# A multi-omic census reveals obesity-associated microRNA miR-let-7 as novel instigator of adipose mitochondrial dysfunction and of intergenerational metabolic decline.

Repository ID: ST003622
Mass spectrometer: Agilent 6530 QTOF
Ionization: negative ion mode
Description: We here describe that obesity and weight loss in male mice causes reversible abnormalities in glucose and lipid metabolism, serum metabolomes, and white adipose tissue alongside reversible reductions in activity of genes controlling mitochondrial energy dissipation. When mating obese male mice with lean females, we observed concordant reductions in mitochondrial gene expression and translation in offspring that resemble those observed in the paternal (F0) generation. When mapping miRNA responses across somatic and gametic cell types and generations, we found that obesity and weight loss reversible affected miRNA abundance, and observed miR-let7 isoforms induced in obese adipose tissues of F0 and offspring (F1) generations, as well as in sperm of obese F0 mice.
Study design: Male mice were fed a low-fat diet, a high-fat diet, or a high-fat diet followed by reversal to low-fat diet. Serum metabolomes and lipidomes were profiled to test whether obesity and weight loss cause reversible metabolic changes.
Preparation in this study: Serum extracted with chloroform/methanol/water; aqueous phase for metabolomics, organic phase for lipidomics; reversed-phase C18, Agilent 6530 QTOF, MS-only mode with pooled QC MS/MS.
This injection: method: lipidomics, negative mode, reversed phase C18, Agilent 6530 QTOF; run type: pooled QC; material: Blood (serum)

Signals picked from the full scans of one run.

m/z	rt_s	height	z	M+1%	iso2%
283.032	541	2.8e3	-	-	-
321.000	541	2.4e3	-	-	-
282.252	541	1.8e3	-	-	-
341.109	542	2.3e3	-	-	-
365.031	542	1.6e3	-	-	-
367.000	542	1.5e3	-	-	-
227.202	542	1.1e3	-	-	-
288.018	542	1.8e3	-	-	-
522.999	543	1.6e3	-	-	-
528.449	543	1.2e3	-	-	-
337.236	543	1.2e3	-	-	-
375.176	543	1.2e3	-	-	-
118.970	543	2.2e3	-	-	-
101.000	543	2.2e3	-	-	-
505.497	543	1.6e3	-	-	-
269.246	543	1.4e3	-	-	-
489.286	543	1.2e3	-	-	-
159.110	543	1.1e3	-	-	-
423.132	544	1.3e3	-	-	-
202.987	544	1.1e3	-	-	-
138.023	544	1.1e3	-	-	-
441.002	544	1.8e3	-	-	-
155.028	544	1.4e3	-	-	-
241.217	544	1.2e3	-	-	-
736.682	545	1.6e3	-	-	-
690.991	545	1.3e3	-	-	-
138.020	545	1.1e3	-	-	-
325.184	545	1.1e3	-	-	-
299.143	546	1.3e3	-	-	-
687.005	546	1.2e3	-	-	-
253.032	546	1.7e3	-	-	-
417.034	546	1.6e3	-	-	-
401.140	546	1.1e3	-	-	-
297.083	547	1.5e3	-	-	-
430.156	547	1.3e3	-	-	-
389.028	547	1.2e3	-	-	-
160.976	548	2.1e3	-	-	-
239.000	548	1.3e3	-	-	-
675.026	548	1.1e3	-	-	-
489.282	549	1.7e3	-	-	-
203.028	549	1.7e3	-	-	-
745.001	549	1.1e3	-	-	-
101.004	550	2.3e3	-	-	-
253.031	550	1.9e3	-	-	-
202.033	550	1.3e3	-	-	-
375.180	550	1.3e3	-	-	-
276.993	550	2.9e3	-	-	-
288.018	551	1.8e3	-	-	-
454.119	551	1.4e3	-	-	-
226.000	551	1.1e3	-	-	-
421.158	551	1.8e3	-	-	-
523.003	551	1.6e3	-	-	-
181.072	551	1.3e3	-	-	-
364.975	551	1.1e3	-	-	-
337.231	552	1.5e3	-	-	-
340.127	552	1.5e3	-	-	-
466.308	552	1.4e3	-	-	-
403.122	552	1.1e3	-	-	-
752.712	552	2.4e3	1	64	-
531.001	552	1.8e3	-	-	-
383.173	552	1.3e3	-	-	-
602.977	552	1.2e3	-	-	-
179.059	553	1.7e3	-	-	-
403.117	553	1.3e3	-	-	-
305.165	553	2.1e3	-	-	-
739.698	553	1.5e3	-	-	-
174.005	553	1.3e3	-	-	-
499.029	553	1.3e3	-	-	-
233.030	553	1.1e3	-	-	-
225.021	554	1.7e3	-	-	-
307.027	554	1.4e3	-	-	-
478.991	554	1.4e3	-	-	-
363.251	554	1.1e3	-	-	-
240.098	554	1.1e3	-	-	-
397.228	555	1.1e3	-	-	-
782.723	555	2.9e3	1	60	-
836.697	555	1.7e3	1	70	-
482.152	555	1.6e3	-	-	-
311.171	555	1.4e3	-	-	-
301.009	555	1.4e3	-	-	-
758.678	555	1.2e3	1	68	50
783.024	555	1.2e3	-	-	-
382.134	555	1.2e3	-	-	-
182.990	555	1.1e3	-	-	-
777.003	555	1.6e3	-	-	-
808.738	555	1.5e3	1	70	-
720.688	555	1.4e3	1	46	-
758.673	555	1.2e3	1	70	52
722.700	556	2.4e3	1	49	29
608.993	557	1.3e3	-	-	-
181.069	557	1.3e3	-	-	-
269.243	557	1.1e3	-	-	-
441.255	557	1.1e3	-	-	-
202.030	558	1.4e3	-	-	-
744.993	558	1.2e3	-	-	-
466.306	558	1.1e3	-	-	-
321.002	559	2.6e3	-	-	-
441.001	559	1.7e3	-	-	-
367.000	559	1.7e3	-	-	-
253.034	559	1.3e3	-	-	-
283.030	559	2.5e3	-	-	-
531.001	559	2.0e3	-	-	-
238.997	559	1.4e3	-	-	-
159.077	560	1.8e3	-	-	-
288.013	560	1.5e3	-	-	-
421.156	560	1.5e3	-	-	-
487.304	560	1.3e3	-	-	-
364.976	560	1.3e3	-	-	-
389.022	560	1.1e3	-	-	-
499.032	561	1.1e3	-	-	-
155.003	561	2.6e3	-	-	-
358.998	561	2.2e3	-	-	-
195.085	561	1.2e3	-	-	-
465.013	561	1.1e3	-	-	-
139.007	561	1.1e3	-	-	-
283.033	562	2.8e3	-	-	-
305.215	562	2.5e3	-	-	-
169.062	562	1.2e3	-	-	-
806.994	562	1.2e3	-	-	-
239.002	562	1.2e3	-	-	-
219.007	563	1.5e3	-	-	-
311.169	563	1.2e3	-	-	-
159.108	563	1.1e3	-	-	-
233.031	563	1.1e3	-	-	-
396.986	563	1.1e3	-	-	-
421.159	564	1.6e3	-	-	-
225.015	564	1.4e3	-	-	-
403.119	564	1.2e3	-	-	-
283.030	564	2.4e3	-	-	-
403.124	564	1.4e3	-	-	-
160.060	564	1.3e3	-	-	-
724.997	564	1.3e3	-	-	-
389.027	564	1.3e3	-	-	-
146.972	564	1.3e3	-	-	-
401.135	565	1.2e3	-	-	-
182.989	565	1.2e3	-	-	-
284.990	565	1.1e3	-	-	-
217.122	565	2.6e3	-	-	-
307.026	565	1.5e3	-	-	-
159.078	566	1.9e3	-	-	-
375.181	566	1.3e3	-	-	-
195.082	567	1.2e3	-	-	-
269.245	567	1.1e3	-	-	-
766.728	567	2.8e3	1	54	24
101.003	568	2.3e3	-	-	-
441.001	568	2.2e3	-	-	-
277.184	568	1.9e3	-	-	-
447.032	568	1.9e3	-	-	-
181.071	568	1.6e3	-	-	-
225.996	568	1.1e3	-	-	-
775.613	568	1.1e3	-	-	-
675.020	568	1.1e3	-	-	-
642.996	568	1.4e3	-	-	-
833.010	568	1.4e3	-	-	-
358.999	569	2.4e3	-	-	-
520.969	569	1.5e3	-	-	-
337.227	570	1.1e3	-	-	-
489.285	570	1.4e3	-	-	-
716.040	570	1.2e3	-	-	-
471.027	570	1.1e3	-	-	-
353.205	571	1.7e3	-	-	-
225.013	571	1.4e3	-	-	-
581.023	571	1.2e3	-	-	-
146.969	571	1.2e3	-	-	-
499.168	571	1.2e3	-	-	-
796.737	571	1.6e3	-	-	-
155.029	571	1.6e3	-	-	-
203.031	571	1.6e3	-	-	-
736.714	571	1.4e3	1	58	-
478.991	571	1.1e3	-	-	-
873.021	572	1.9e3	-	-	-
192.961	573	1.1e3	-	-	-
209.005	573	3.2e3	-	-	-
305.163	573	2.1e3	-	-	-
447.028	573	1.5e3	-	-	-
151.000	573	1.5e3	-	-	-
202.035	573	1.4e3	-	-	-
113.073	574	2.7e3	-	-	-
160.976	574	2.3e3	-	-	-
160.063	574	1.1e3	-	-	-
142.118	575	1.2e3	-	-	-
221.000	575	2.1e3	-	-	-
240.097	575	1.3e3	-	-	-
302.999	576	1.5e3	-	-	-
356.967	576	1.3e3	-	-	-
155.002	576	2.7e3	-	-	-
383.176	576	1.4e3	-	-	-
983.007	577	2.1e3	-	-	-
253.031	577	2.0e3	-	-	-
155.032	577	1.6e3	-	-	-
656.886	577	1.4e3	-	-	-
384.935	577	1.3e3	-	-	-
1079.979	577	1.1e3	1	66	-
511.349	577	1.6e3	-	-	-
965.999	577	1.5e3	-	-	-
724.993	577	1.1e3	-	-	-
101.000	578	2.3e3	-	-	-
138.021	578	1.3e3	-	-	-
217.122	579	2.7e3	-	-	-
365.031	579	2.1e3	-	-	-
160.059	579	1.3e3	-	-	-
396.985	579	1.2e3	-	-	-
311.172	579	1.1e3	-	-	-
340.130	579	1.2e3	-	-	-
374.994	580	3.1e3	-	-	-
375.178	580	1.3e3	-	-	-
203.027	580	1.6e3	-	-	-
234.980	580	1.1e3	-	-	-
225.996	581	1.3e3	-	-	-
219.008	581	1.6e3	-	-	-
403.119	582	1.4e3	-	-	-
401.136	583	1.3e3	-	-	-
430.157	583	1.2e3	-	-	-
605.004	583	1.4e3	-	-	-
364.977	583	1.3e3	-	-	-
239.001	584	1.4e3	-	-	-
288.013	584	1.4e3	-	-	-
203.100	584	1.1e3	-	-	-
285.010	584	1.1e3	-	-	-
182.990	584	1.1e3	-	-	-
269.089	585	2.2e3	-	-	-
367.010	585	1.2e3	-	-	-
403.005	585	2.5e3	-	-	-
766.729	585	2.1e3	1	65	-
750.732	585	2.0e3	-	-	-
171.098	585	1.1e3	-	-	-
389.026	586	1.4e3	-	-	-
440.997	586	1.5e3	-	-	-
454.117	586	1.5e3	-	-	-
864.735	586	1.2e3	1	62	-
155.005	587	2.6e3	-	-	-
810.754	587	2.1e3	1	56	-
101.003	587	2.1e3	-	-	-
311.167	587	1.2e3	-	-	-
217.121	587	2.4e3	-	-	-
225.019	587	1.5e3	-	-	-
269.244	587	1.2e3	-	-	-
159.078	588	2.0e3	-	-	-
340.124	588	1.5e3	-	-	-
833.008	588	1.4e3	-	-	-
276.993	588	2.9e3	-	-	-
520.966	588	1.4e3	-	-	-
234.976	588	1.4e3	-	-	-
160.060	588	1.2e3	-	-	-
283.032	589	3.0e3	-	-	-
159.112	589	1.2e3	-	-	-
553.025	589	1.2e3	-	-	-
367.358	589	1.1e3	-	-	-
366.998	589	1.5e3	-	-	-
138.021	589	1.3e3	-	-	-
422.996	589	1.2e3	-	-	-
352.214	589	1.2e3	-	-	-
383.179	590	1.6e3	-	-	-
240.098	590	1.3e3	-	-	-
219.004	590	1.2e3	-	-	-
421.158	590	2.0e3	-	-	-
375.180	590	1.3e3	-	-	-
142.118	590	1.2e3	-	-	-
465.016	590	1.2e3	-	-	-
611.315	591	1.6e3	-	-	-
472.007	591	1.2e3	-	-	-
529.033	591	1.2e3	-	-	-
449.001	592	2.3e3	-	-	-
353.207	592	1.5e3	-	-	-
301.008	593	1.6e3	-	-	-
356.964	593	1.4e3	-	-	-
202.034	593	1.3e3	-	-	-
471.029	593	1.3e3	-	-	-
283.037	594	2.7e3	-	-	-
288.019	594	1.7e3	-	-	-
225.019	594	1.7e3	-	-	-
440.997	594	1.6e3	-	-	-
337.231	594	1.5e3	-	-	-
241.218	594	1.2e3	-	-	-
240.098	595	1.4e3	-	-	-
389.028	595	1.3e3	-	-	-
182.991	595	1.3e3	-	-	-
423.131	595	1.4e3	-	-	-
465.013	595	1.1e3	-	-	-
305.216	596	2.8e3	-	-	-
305.164	596	2.4e3	-	-	-
274.963	596	1.1e3	-	-	-
447.028	596	2.4e3	-	-	-
867.007	596	1.5e3	-	-	-
367.000	596	1.5e3	-	-	-
364.978	596	1.4e3	-	-	-
299.148	596	1.3e3	-	-	-
202.986	596	1.1e3	-	-	-
642.996	597	1.3e3	-	-	-
303.001	597	1.3e3	-	-	-
195.085	597	1.2e3	-	-	-
792.859	597	1.3e3	-	-	-
656.886	597	1.1e3	-	-	-
365.030	598	2.1e3	-	-	-
593.020	598	1.5e3	-	-	-
282.254	598	1.2e3	-	-	-
160.062	598	1.2e3	-	-	-
155.028	599	1.5e3	-	-	-
227.202	599	1.3e3	-	-	-
179.063	599	1.1e3	-	-	-
101.000	599	2.1e3	-	-	-
520.958	599	1.7e3	-	-	-
423.129	599	1.4e3	-	-	-
233.030	599	1.4e3	-	-	-
253.033	600	2.2e3	-	-	-
219.006	600	1.6e3	-	-	-
301.008	600	1.5e3	-	-	-
383.173	600	1.3e3	-	-	-
356.970	600	1.3e3	-	-	-
454.118	600	1.3e3	-	-	-
156.029	600	1.1e3	-	-	-
482.151	601	1.6e3	-	-	-
240.101	601	1.3e3	-	-	-
352.210	601	1.1e3	-	-	-
321.002	601	2.8e3	-	-	-
421.155	601	1.5e3	-	-	-
724.995	601	1.3e3	-	-	-
780.742	601	1.2e3	1	59	-
401.136	602	1.3e3	-	-	-
155.002	603	2.5e3	-	-	-
449.006	603	2.2e3	-	-	-
403.125	603	1.2e3	-	-	-
1020.889	603	1.5e3	1	69	-
299.147	603	1.4e3	-	-	-
276.994	604	2.8e3	-	-	-
217.122	604	2.7e3	-	-	-
288.018	604	1.9e3	-	-	-
602.976	604	1.7e3	-	-	-
203.029	604	1.7e3	-	-	-
274.966	604	1.6e3	-	-	-
269.246	604	1.3e3	-	-	-
192.961	604	1.2e3	-	-	-
657.013	604	1.1e3	-	-	-
311.169	605	1.2e3	-	-	-
364.980	606	1.5e3	-	-	-
389.027	606	1.5e3	-	-	-
155.005	606	2.7e3	-	-	-
340.126	606	1.7e3	-	-	-
605.001	606	1.4e3	-	-	-
240.980	607	1.5e3	-	-	-
284.990	607	1.1e3	-	-	-
307.028	607	1.6e3	-	-	-
146.970	607	1.4e3	-	-	-
643.219	607	1.1e3	-	-	-
202.033	608	1.3e3	-	-	-
423.135	608	1.3e3	-	-	-
511.017	608	1.2e3	-	-	-
225.999	608	1.1e3	-	-	-
1176.781	608	1.6e3	-	-	-
225.023	609	1.8e3	-	-	-
983.003	609	1.4e3	-	-	-
471.026	609	1.1e3	-	-	-
356.966	609	1.4e3	-	-	-
240.976	609	1.4e3	-	-	-
949.003	609	1.1e3	-	-	-
421.158	610	1.8e3	-	-	-
365.032	610	1.9e3	-	-	-
238.999	610	1.5e3	-	-	-
745.002	610	1.3e3	-	-	-
465.015	610	1.1e3	-	-	-
422.131	611	3.3e3	-	-	-
523.002	611	1.8e3	-	-	-
353.205	611	1.6e3	-	-	-
531.003	611	2.3e3	-	-	-
282.975	611	1.4e3	-	-	-
478.994	611	1.4e3	-	-	-
234.977	611	1.3e3	-	-	-
159.112	612	1.2e3	-	-	-
529.025	612	1.2e3	-	-	-
378.101	612	1.1e3	-	-	-
202.030	612	1.4e3	-	-	-
367.004	612	1.4e3	-	-	-
531.464	612	1.3e3	-	-	-
504.131	612	1.2e3	-	-	-
288.017	613	1.5e3	-	-	-
299.146	613	1.4e3	-	-	-
155.002	614	2.9e3	-	-	-
181.071	614	1.3e3	-	-	-
794.758	614	1.7e3	1	74	-
171.098	614	1.2e3	-	-	-
403.121	614	1.2e3	-	-	-
363.251	614	1.2e3	-	-	-
311.173	615	1.2e3	-	-	-
358.997	615	2.4e3	-	-	-
745.010	615	1.2e3	-	-	-
389.031	616	1.6e3	-	-	-
892.826	616	1.4e3	1	67	-
375.176	616	1.4e3	-	-	-
469.205	616	1.2e3	-	-	-
396.986	616	1.2e3	-	-	-
138.021	616	1.1e3	-	-	-
101.004	617	2.2e3	-	-	-
383.012	617	1.3e3	-	-	-
150.999	617	1.2e3	-	-	-
691.000	617	1.5e3	-	-	-
455.100	617	1.2e3	-	-	-
311.166	617	1.2e3	-	-	-
134.047	618	1.3e3	-	-	-
156.031	618	1.2e3	-	-	-
159.113	618	1.2e3	-	-	-
